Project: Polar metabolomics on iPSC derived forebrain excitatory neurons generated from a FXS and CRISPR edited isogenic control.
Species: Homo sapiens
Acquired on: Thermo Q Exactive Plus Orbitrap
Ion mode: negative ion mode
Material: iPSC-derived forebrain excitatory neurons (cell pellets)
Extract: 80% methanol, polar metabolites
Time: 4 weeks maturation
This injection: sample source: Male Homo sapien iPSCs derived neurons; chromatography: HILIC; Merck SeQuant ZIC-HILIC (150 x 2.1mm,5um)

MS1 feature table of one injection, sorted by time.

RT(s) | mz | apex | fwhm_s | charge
817 | 254.876 | 4.3e4 | 83 | -
819 | 215.093 | 4.2e4 | 19 | -
819 | 167.107 | 3.7e4 | 12 | -
819 | 215.057 | 3.4e4 | 7 | -
821 | 125.899 | 4.8e4 | 17 | -
821 | 104.024 | 3.4e4 | 54 | -
821 | 238.898 | 3.3e4 | 32 | -
825 | 160.892 | 3.3e4 | 15 | -
825 | 151.039 | 3.1e4 | 12 | -
827 | 260.893 | 5.9e4 | 109 | -
827 | 84.019 | 3.1e4 | 6 | -
828 | 112.936 | 1.6e5 | 15 | -
830 | 117.019 | 8.8e4 | 7 | -
830 | 118.004 | 4.4e4 | 13 | -
830 | 212.057 | 3.9e4 | 38 | -
830 | 155.107 | 3.4e4 | 17 | -
830 | 119.043 | 3.3e4 | 6 | -
830 | 215.093 | 3.2e4 | 9 | -
830 | 196.928 | 3.2e4 | 28 | -
831 | 76.969 | 2.7e5 | 35 | -
831 | 152.001 | 4.4e4 | 12 | -
831 | 147.055 | 3.9e4 | 52 | -
831 | 100.003 | 3.8e4 | 9 | -
833 | 125.899 | 5.3e4 | 6 | -
834 | 94.992 | 1.2e5 | 81 | -
834 | 134.071 | 7.3e4 | 59 | -
834 | 122.966 | 3.2e4 | 20 | -
835 | 125.899 | 3.6e4 | 7 | -
835 | 216.934 | 3.5e4 | 38 | -
837 | 103.039 | 3.3e4 | 13 | -
838 | 225.089 | 9.9e4 | 4 | -
838 | 199.062 | 7.7e4 | 22 | -
838 | 243.100 | 7.3e4 | 4 | -
838 | 211.073 | 6.8e4 | 41 | -
838 | 258.100 | 3.6e4 | 10 | -
838 | 168.041 | 3.5e4 | 10 | -
838 | 227.105 | 3.4e4 | 4 | -
838 | 188.046 | 3.2e4 | 12 | -
840 | 117.020 | 1.0e5 | 10 | -
840 | 205.073 | 7.9e4 | 22 | -
